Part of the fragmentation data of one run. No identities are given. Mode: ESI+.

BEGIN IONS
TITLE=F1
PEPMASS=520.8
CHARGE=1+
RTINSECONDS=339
89.1 100
133.2 82
503.8 52
177.3 24
504.8 22
520.8 15
87.1 9
134.2 6
221.4 6
90.2 5
131.2 4
173.5 4
283.5 3
175.3 3
520.7 3
178.3 2
459.7 2
130.2 2
END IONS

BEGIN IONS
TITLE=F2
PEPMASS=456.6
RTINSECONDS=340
456.6 100
456.8 57
421.6 44
403.5 28
438.8 26
439.6 26
375.5 19
421.5 18
393.5 15
357.5 14
422.6 13
361.5 12
389.5 11
439.6 11
173.5 11
375.5 11
403.6 11
440.6 10
407.5 6
389.5 5
343.4 4
END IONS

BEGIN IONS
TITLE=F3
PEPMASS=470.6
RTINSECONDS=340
453.8 100
435.8 37
322.6 15
209.4 7
435.6 5
435.6 5
454.8 4
417.6 4
114.2 4
228.4 3
470.7 3
453.6 3
340.6 3
226.4 3
453.6 2
417.5 2
403.5 2
389.5 2
END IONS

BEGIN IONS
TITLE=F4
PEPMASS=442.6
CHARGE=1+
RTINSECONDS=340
407.5 100
425.6 65
389.5 50
442.6 39
361.5 38
379.5 36
407.6 35
442.7 27
389.5 25
347.5 25
343.5 23
393.5 23
425.6 20
333.5 20
329.4 19
315.4 19
375.5 18
407.5 16
END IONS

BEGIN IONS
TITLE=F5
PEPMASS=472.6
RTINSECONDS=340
437.6 100
455.8 62
419.5 54
455.6 52
391.5 48
437.6 45
419.6 42
377.5 35
472.7 33
409.6 30
359.5 30
373.5 29
438.6 28
173.5 25
437.5 25
423.5 24
405.5 21
401.5 21
437.8 15
472.7 11
331.4 11
373.5 10
END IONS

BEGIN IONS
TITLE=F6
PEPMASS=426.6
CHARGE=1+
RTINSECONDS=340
391.5 100
409.6 84
426.6 71
426.6 62
373.5 51
345.5 40
363.5 35
409.5 34
391.5 29
331.4 27
377.5 23
359.5 23
410.6 23
426.7 23
392.5 23
391.6 22
408.6 22
408.5 20
377.5 12
331.4 10
END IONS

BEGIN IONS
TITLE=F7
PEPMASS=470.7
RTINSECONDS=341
453.8 100
435.8 40
322.6 14
454.8 9
209.4 8
435.6 7
435.6 7
417.6 6
453.6 6
470.7 5
173.5 5
453.6 4
114.2 4
407.5 4
389.5 4
371.5 3
417.5 3
228.4 3
340.6 3
436.8 3
389.5 3
END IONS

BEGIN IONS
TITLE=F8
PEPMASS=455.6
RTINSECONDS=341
455.8 100
437.8 43
324.6 12
421.6 12
455.7 11
358.6 9
439.6 8
403.5 8
421.5 7
323.6 7
209.4 7
114.2 6
210.4 6
375.5 6
439.6 5
173.5 5
438.6 4
393.5 4
315.4 4
455.7 4
435.8 2
407.5 2
END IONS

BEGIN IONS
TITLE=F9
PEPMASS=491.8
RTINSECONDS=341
491.8 100
491.7 41
491.7 19
491.7 15
439.6 14
474.7 11
425.6 10
460.6 9
473.6 9
475.6 8
457.6 8
153.2 8
432.6 7
473.7 7
474.6 7
155.2 6
167.2 6
439.6 6
411.5 6
173.5 6
117.2 6
379.5 6
END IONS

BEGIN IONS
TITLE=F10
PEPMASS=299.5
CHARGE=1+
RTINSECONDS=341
299.5 100
173.3 24
81.2 23
95.2 21
143.2 18
196.3 18
107.2 16
123.2 15
93.2 14
164.2 11
131.1 11
121.2 10
233.4 10
121.2 10
163.2 9
105.2 9
187.3 8
69.1 8
61.1 8
87.1 5
119.1 5
END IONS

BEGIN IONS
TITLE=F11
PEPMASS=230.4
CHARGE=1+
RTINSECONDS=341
155.2 100
230.3 33
109.2 32
188.2 28
213.3 12
195.3 12
230.4 11
230.4 9
149.2 8
177.3 7
230.3 6
113.2 5
173.5 5
170.3 5
107.2 4
156.2 4
135.2 4
230.3 4
212.3 4
END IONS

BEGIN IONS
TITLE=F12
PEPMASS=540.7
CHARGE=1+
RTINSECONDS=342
505.7 100
487.6 84
505.6 76
524.7 75
540.7 63
540.8 57
506.7 56
459.6 52
523.7 50
523.7 49
445.6 49
487.6 46
441.6 44
459.6 44
488.6 41
491.6 37
477.6 36
491.6 35
473.6 34
523.7 33
427.6 33
488.6 32
END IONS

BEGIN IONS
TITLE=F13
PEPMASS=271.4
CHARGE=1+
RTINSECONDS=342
98.2 100
211.4 58
271.4 54
193.3 13
271.4 10
151.2 10
165.3 9
123.2 9
95.2 8
211.3 8
239.3 7
221.3 7
109.2 7
271.4 7
81.2 7
111.2 7
123.2 4
END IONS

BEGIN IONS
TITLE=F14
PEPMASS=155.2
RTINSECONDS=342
114.2 100
109.2 91
127.2 32
81.2 25
155.2 22
67.1 22
95.1 22
85.1 14
95.2 12
114.1 11
79.1 10
91.0 9
123.2 8
73.0 7
73.1 6
113.2 6
55.1 5
55.1 5
97.2 5
155.3 4
109.2 4
81.1 3
END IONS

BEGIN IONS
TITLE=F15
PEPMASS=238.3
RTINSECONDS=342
238.5 100
238.4 48
137.2 43
238.4 37
238.3 27
84.2 25
178.3 19
111.2 19
206.3 16
197.3 13
81.2 12
206.3 12
178.3 11
220.3 11
238.3 10
220.4 10
208.3 7
139.2 6
146.9 6
146.8 4
167.2 4
166.2 3
END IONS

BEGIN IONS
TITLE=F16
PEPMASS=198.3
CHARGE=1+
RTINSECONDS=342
124.2 100
166.3 64
198.3 48
138.2 37
120.2 19
121.2 17
95.2 14
180.3 13
110.2 13
148.2 10
93.2 9
173.5 8
138.2 6
198.4 6
123.2 6
173.5 6
116.1 6
55.1 4
57.0 2
113.1 2
END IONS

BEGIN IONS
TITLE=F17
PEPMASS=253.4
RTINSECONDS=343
253.4 100
193.3 97
253.4 42
151.2 38
175.2 37
147.2 30
133.2 26
253.4 25
235.3 24
165.3 24
253.4 23
221.3 23
119.2 22
221.3 22
221.3 20
93.2 19
123.2 18
55.1 13
146.9 11
126.1 11
193.2 10
END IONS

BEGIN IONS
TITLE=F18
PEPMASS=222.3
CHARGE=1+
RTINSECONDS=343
222.3 100
222.4 17
204.3 17
222.4 13
181.3 11
173.5 10
222.3 8
162.2 6
176.3 5
190.3 5
173.5 5
91.1 4
204.3 4
134.2 4
162.3 3
178.3 3
135.2 2
167.0 1
179.8 1
174.9 1
141.0 1
END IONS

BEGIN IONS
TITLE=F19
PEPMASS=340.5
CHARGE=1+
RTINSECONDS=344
340.5 100
340.5 85
280.4 46
88.1 27
202.3 20
262.4 20
340.5 19
166.3 18
203.3 17
322.4 14
175.3 12
323.5 12
322.5 12
308.5 11
308.4 11
340.6 11
END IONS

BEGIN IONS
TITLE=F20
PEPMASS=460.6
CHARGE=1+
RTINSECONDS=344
425.6 100
407.5 60
460.7 60
460.7 56
379.5 56
443.6 54
393.5 38
425.6 38
365.5 35
407.6 35
397.5 32
347.5 31
173.5 30
411.5 29
361.5 27
425.5 24
375.5 24
319.4 24
460.7 19
443.7 13
407.5 13
END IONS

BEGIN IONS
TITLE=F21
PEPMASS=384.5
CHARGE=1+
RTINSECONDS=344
349.5 100
367.5 85
384.5 61
303.4 59
331.4 56
321.5 47
289.4 44
349.5 36
384.5 35
307.4 33
384.6 33
384.6 33
261.4 30
366.5 29
243.3 28
331.5 27
END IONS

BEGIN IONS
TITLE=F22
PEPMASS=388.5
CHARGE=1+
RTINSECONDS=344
176.3 100
388.6 49
86.2 39
353.5 34
185.3 33
388.6 31
144.2 22
72.2 22
388.6 20
325.5 17
371.5 16
213.4 16
335.4 16
116.2 15
307.4 14
293.4 13
353.4 4
END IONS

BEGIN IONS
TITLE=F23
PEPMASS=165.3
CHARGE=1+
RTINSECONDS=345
123.2 100
95.2 54
147.2 44
119.2 41
165.3 36
91.1 16
67.1 15
121.2 14
107.2 13
93.2 13
105.2 13
137.2 9
95.1 8
57.1 8
79.1 6
165.3 6
END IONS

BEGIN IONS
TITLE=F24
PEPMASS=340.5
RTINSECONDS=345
340.5 100
340.5 68
88.1 52
280.4 32
203.3 29
340.5 21
322.4 17
202.3 17
166.3 16
175.3 15
262.4 15
323.4 15
308.4 15
322.5 14
305.4 13
323.5 13
END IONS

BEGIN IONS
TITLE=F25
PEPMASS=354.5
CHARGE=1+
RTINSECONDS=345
321.5 100
339.5 99
270.5 78
303.4 60
275.4 56
288.5 52
339.4 48
321.4 47
293.4 40
261.4 40
173.5 37
279.4 37
69.1 36
293.4 34
324.4 32
233.3 31
END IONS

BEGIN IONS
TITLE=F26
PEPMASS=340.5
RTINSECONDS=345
340.5 100
340.5 67
88.1 56
203.3 30
280.4 26
340.5 21
323.5 18
175.3 17
202.3 14
323.4 14
322.5 13
340.6 13
308.4 13
322.4 11
166.3 11
262.4 11
END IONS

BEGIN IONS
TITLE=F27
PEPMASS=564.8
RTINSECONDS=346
89.1 100
133.2 76
547.9 65
564.9 27
564.8 23
177.3 22
547.7 21
564.7 15
546.8 15
548.9 14
87.1 13
515.7 12
497.7 9
564.8 9
146.8 8
173.5 8
529.7 8
153.2 8
97.1 7
487.7 7
86.2 7
530.7 7
END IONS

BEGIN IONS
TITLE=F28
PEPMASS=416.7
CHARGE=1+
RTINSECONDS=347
117.2 100
89.1 30
399.6 27
133.2 21
416.7 14
416.6 11
161.2 11
381.5 10
381.5 10
177.3 8
363.5 7
399.5 5
399.6 5
335.5 5
335.4 5
363.5 4
118.2 4
203.2 4
85.1 3
END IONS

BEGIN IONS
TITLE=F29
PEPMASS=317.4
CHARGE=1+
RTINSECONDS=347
200.2 100
257.3 48
140.2 46
172.2 40
317.5 25
228.3 18
112.1 14
285.3 11
317.5 9
317.4 6
225.3 5
317.4 5
201.2 4
285.4 4
197.2 4
142.2 3
229.3 2
258.3 2
END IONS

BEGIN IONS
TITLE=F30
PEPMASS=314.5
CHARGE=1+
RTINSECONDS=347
200.2 100
257.3 50
140.2 43
172.2 39
228.3 20
299.4 16
285.3 13
112.1 10
281.4 8
267.4 7
193.3 6
281.4 6
179.2 6
253.4 6
221.3 6
197.2 5
239.3 5
225.3 4
111.2 4
203.3 4
165.3 4
263.4 4
END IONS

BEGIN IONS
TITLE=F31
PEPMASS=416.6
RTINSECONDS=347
117.2 100
89.1 29
381.5 27
399.6 26
133.2 24
381.5 24
416.7 20
363.5 17
416.6 17
399.5 15
335.4 14
353.5 14
363.5 13
161.2 12
399.6 10
321.4 10
335.5 10
203.2 6
85.1 6
185.2 4
END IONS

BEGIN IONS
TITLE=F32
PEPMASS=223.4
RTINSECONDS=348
223.4 100
109.2 56
149.2 55
223.3 51
163.3 49
205.3 45
114.1 44
159.3 33
177.3 30
142.1 30
135.2 29
135.3 27
163.2 27
97.2 26
121.2 25
223.4 23
121.2 23
206.3 23
160.1 11
132.1 10
END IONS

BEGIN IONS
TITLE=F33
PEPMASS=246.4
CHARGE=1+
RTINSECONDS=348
169.3 100
197.3 65
151.2 53
179.2 20
215.3 19
137.2 17
123.2 13
246.4 8
105.2 7
79.1 7
107.2 6
246.4 6
133.2 5
55.1 5
109.2 4
229.3 4
115.2 3
107.2 2
END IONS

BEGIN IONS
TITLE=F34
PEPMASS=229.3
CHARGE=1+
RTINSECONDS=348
169.3 100
151.2 92
137.2 32
123.2 30
197.3 24
179.2 24
79.1 17
105.2 17
109.2 15
55.1 14
107.2 11
133.2 11
81.2 7
95.2 7
95.1 6
115.2 5
91.1 5
93.2 3
85.1 2
END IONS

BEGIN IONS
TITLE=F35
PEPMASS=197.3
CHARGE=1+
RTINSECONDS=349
151.2 100
137.2 65
169.3 52
55.1 43
123.2 43
79.1 38
109.2 36
107.2 24
179.2 23
81.2 22
105.2 21
133.2 19
95.2 16
95.1 16
91.1 12
197.3 10
197.3 8
81.1 5
123.2 3
85.1 3
END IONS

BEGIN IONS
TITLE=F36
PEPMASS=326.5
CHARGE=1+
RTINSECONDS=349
326.5 100
280.4 44
326.6 31
203.3 27
95.2 27
248.4 22
175.3 22
161.3 19
266.4 18
74.1 18
308.5 15
326.4 15
294.4 15
309.4 14
193.3 14
202.3 13
294.4 13
END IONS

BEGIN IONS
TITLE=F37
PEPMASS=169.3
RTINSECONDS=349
55.1 100
79.1 85
124.2 57
151.2 44
109.2 41
123.2 36
95.1 31
105.2 26
95.2 24
81.2 24
152.3 23
107.2 20
133.2 20
67.1 15
107.2 15
91.1 11
55.1 10
81.1 5
69.1 4
169.2 4
END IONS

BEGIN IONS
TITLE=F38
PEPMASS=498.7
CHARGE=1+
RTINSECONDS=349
463.6 100
481.6 70
445.6 68
463.6 55
464.6 49
498.7 48
417.6 42
431.6 37
482.6 37
481.6 36
498.7 35
399.5 34
446.6 32
403.5 31
449.6 30
445.6 30
435.6 28
385.5 27
463.7 24
480.7 21
431.5 21
481.7 15
END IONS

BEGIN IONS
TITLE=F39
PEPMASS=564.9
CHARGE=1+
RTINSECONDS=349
89.1 100
133.2 90
547.9 55
177.3 28
564.9 25
548.9 24
87.1 10
221.4 9
173.5 5
134.2 5
131.2 5
90.2 4
283.5 4
175.3 4
178.3 3
353.6 3
503.8 3
130.2 2
309.5 2
327.5 2
END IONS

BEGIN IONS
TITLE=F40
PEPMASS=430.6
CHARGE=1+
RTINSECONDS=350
397.5 100
379.5 66
397.5 58
351.5 52
365.5 45
351.5 35
319.4 33
369.5 33
337.5 32
415.6 31
347.5 29
333.5 29
361.5 28
173.5 28
337.4 25
369.5 25
365.4 21
END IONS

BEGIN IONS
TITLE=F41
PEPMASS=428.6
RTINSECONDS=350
393.5 100
393.5 73
375.5 62
101.2 60
411.6 48
411.5 48
365.5 47
375.5 36
347.5 36
428.6 30
333.4 29
347.5 29
329.5 26
315.4 25
428.6 24
333.5 23
173.2 19
END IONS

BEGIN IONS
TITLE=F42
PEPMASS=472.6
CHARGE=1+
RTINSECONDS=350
437.6 100
437.6 61
419.5 58
455.6 51
391.5 50
419.6 46
377.5 42
173.5 39
405.5 39
409.6 34
423.5 32
472.7 31
373.5 29
438.6 28
401.6 26
391.6 23
437.5 23
377.5 14
405.5 13
331.4 11
END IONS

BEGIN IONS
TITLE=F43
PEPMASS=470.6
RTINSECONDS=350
435.6 100
435.6 80
417.6 74
470.7 73
453.6 67
453.6 52
407.5 50
389.5 47
389.5 47
417.5 42
357.5 32
375.5 31
371.5 31
470.6 30
399.5 28
403.5 28
403.5 28
385.5 14
470.7 13
END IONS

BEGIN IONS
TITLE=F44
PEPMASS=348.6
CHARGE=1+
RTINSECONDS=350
348.6 100
348.5 19
169.3 11
348.6 8
317.4 8
348.5 8
109.2 5
289.4 4
313.4 4
317.5 3
331.5 3
348.5 3
115.2 3
275.4 3
271.4 3
196.3 3
257.3 3
END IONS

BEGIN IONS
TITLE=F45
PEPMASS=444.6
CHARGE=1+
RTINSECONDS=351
409.6 100
391.5 63
427.6 56
363.5 51
409.5 38
377.5 36
331.4 35
349.5 34
373.5 28
395.5 26
444.6 26
345.5 25
381.5 25
363.5 24
381.5 24
303.4 22
444.7 22
444.7 17
331.4 13
395.5 11
377.5 11
END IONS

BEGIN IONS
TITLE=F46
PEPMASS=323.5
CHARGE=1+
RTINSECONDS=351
120.2 100
180.3 72
323.5 25
84.1 22
306.4 10
323.5 9
144.2 8
121.2 8
246.4 8
186.3 6
163.2 5
121.2 5
181.3 5
131.2 4
291.4 4
263.4 4
END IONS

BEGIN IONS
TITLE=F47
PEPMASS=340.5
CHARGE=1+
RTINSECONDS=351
340.5 100
280.4 79
80.1 21
88.1 18
202.3 14
166.3 12
140.2 12
262.4 11
95.2 10
281.4 10
294.5 9
220.4 8
161.3 8
234.4 8
205.3 7
182.2 7
177.3 6
208.2 6
END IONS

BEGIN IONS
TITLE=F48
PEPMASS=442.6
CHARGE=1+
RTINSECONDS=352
407.5 100
425.6 71
442.6 47
389.5 47
361.5 45
379.5 44
407.6 43
389.5 35
393.5 30
347.5 30
375.5 28
343.5 26
408.5 23
329.4 22
301.4 22
442.6 20
442.7 14
407.5 14
END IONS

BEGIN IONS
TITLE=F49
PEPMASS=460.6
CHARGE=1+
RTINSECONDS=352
425.6 100
407.5 69
460.7 59
460.7 57
379.5 51
393.5 49
425.6 45
397.5 41
365.5 40
347.5 39
407.6 39
443.6 37
389.5 30
375.5 29
361.5 28
460.7 26
443.6 24
411.5 23
425.5 22
365.4 11
END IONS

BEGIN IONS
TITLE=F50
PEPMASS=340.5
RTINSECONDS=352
340.5 100
280.4 68
88.1 17
80.1 14
262.4 11
202.3 10
140.2 10
166.3 9
95.2 9
294.5 8
161.3 8
234.4 7
220.4 7
205.3 6
203.3 6
340.5 6
208.2 2
182.2 2
END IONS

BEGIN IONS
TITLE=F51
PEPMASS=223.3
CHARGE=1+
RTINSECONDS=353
149.2 100
135.2 47
163.2 43
121.2 33
223.3 26
223.3 13
107.2 12
93.2 11
107.2 11
114.1 10
223.4 10
223.4 10
223.3 9
191.3 9
182.4 9
173.5 8
177.2 8
55.1 6
132.1 4
160.1 4
163.2 3
115.2 3
END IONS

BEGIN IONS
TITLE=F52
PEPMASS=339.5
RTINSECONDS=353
280.4 100
88.1 33
80.1 20
95.2 18
262.4 18
202.3 17
140.2 14
339.5 13
294.5 13
220.4 12
339.6 11
166.3 11
161.3 10
234.4 10
175.3 10
339.5 10
END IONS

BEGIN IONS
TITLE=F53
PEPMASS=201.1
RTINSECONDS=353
201.1 100
173.1 28
95.2 21
123.2 19
97.2 16
151.2 16
92.1 12
155.3 11
201.3 11
201.3 10
201.3 10
81.2 10
137.2 9
119.2 9
105.2 8
201.3 7
119.1 7
91.1 7
201.3 7
146.1 6
69.1 6
83.1 5
END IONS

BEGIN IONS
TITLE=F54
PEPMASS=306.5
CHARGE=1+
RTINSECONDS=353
306.5 100
206.3 47
149.2 38
306.5 33
306.5 32
166.3 12
306.4 11
105.1 5
246.4 5
289.4 5
275.4 4
275.4 4
85.1 4
306.5 4
201.3 4
81.2 4
137.2 3
END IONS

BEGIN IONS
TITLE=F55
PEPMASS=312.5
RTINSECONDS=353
117.2 100
59.1 19
312.5 14
101.2 8
312.5 6
161.2 5
312.5 5
103.2 4
295.4 4
277.4 4
234.3 4
295.4 4
312.5 3
280.4 3
280.4 3
249.4 3
END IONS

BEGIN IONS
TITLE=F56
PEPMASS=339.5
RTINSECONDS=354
280.4 100
88.1 54
95.2 27
202.3 22
80.1 20
203.3 19
262.4 19
339.5 17
339.5 17
220.4 14
322.4 14
191.3 14
175.3 14
339.6 13
161.3 12
248.4 12
339.4 5
END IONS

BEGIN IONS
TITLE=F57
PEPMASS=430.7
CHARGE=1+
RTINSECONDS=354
117.2 100
103.1 46
430.7 26
395.5 26
161.2 13
413.6 12
377.5 12
413.6 10
395.6 10
349.5 10
335.4 9
367.5 9
377.5 8
381.5 7
363.5 7
396.5 7
317.4 7
331.4 6
430.7 6
END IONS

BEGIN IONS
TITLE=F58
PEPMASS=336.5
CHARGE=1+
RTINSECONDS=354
336.6 100
336.6 35
336.5 7
336.5 7
318.5 5
304.5 5
277.4 4
305.5 3
305.4 3
206.3 3
336.4 3
304.4 2
318.4 2
173.5 2
243.4 2
188.3 2
END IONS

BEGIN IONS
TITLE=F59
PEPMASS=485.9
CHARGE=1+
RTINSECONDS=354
485.9 100
372.7 17
451.6 13
242.4 9
114.2 9
433.6 9
259.5 9
451.6 7
227.4 7
485.8 6
469.6 6
355.6 6
405.6 6
391.5 5
387.5 5
467.8 5
419.5 4
405.5 4
437.6 4
423.6 4
373.7 3
419.5 3
END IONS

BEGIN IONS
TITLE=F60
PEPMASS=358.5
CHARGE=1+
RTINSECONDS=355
358.6 100
358.6 65
323.4 54
341.5 46
295.4 35
323.5 31
113.2 31
358.6 28
277.4 28
263.4 23
358.4 22
235.3 20
305.4 20
281.4 20
309.4 20
305.4 19
285.3 18
173.5 17
END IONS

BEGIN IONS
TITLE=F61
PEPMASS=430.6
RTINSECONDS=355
117.2 100
395.5 58
103.1 45
430.7 45
377.5 30
349.5 28
413.6 27
395.6 27
377.5 23
367.5 19
335.4 19
363.5 18
317.4 17
381.5 15
353.5 14
331.4 14
396.5 13
321.5 13
430.7 12
END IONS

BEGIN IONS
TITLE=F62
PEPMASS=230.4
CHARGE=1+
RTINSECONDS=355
195.3 100
149.2 25
177.3 23
213.3 22
135.2 6
85.1 6
173.5 5
107.2 5
230.4 4
174.3 3
167.3 3
230.4 3
93.2 3
230.4 3
230.3 2
131.2 2
109.2 2
END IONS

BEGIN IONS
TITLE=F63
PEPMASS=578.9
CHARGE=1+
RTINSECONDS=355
103.1 100
89.1 61
173.5 51
133.2 47
561.9 39
578.9 27
87.1 27
177.3 19
562.9 17
180.3 13
279.4 13
131.2 13
560.8 11
147.2 11
578.8 11
578.9 10
578.8 10
561.8 10
561.7 10
191.3 8
221.3 8
161.2 7
END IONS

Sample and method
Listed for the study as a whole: Synechococcus, environmental samples
Instrument: Orbitrap ID-X
Method: Orbitrap ID-X, positive mode, MS2
Material: marine dissolved organic matter
Extract: PPL solid-phase extraction
Study: DOM Interlab-LCMS 2021 - lab13
Repository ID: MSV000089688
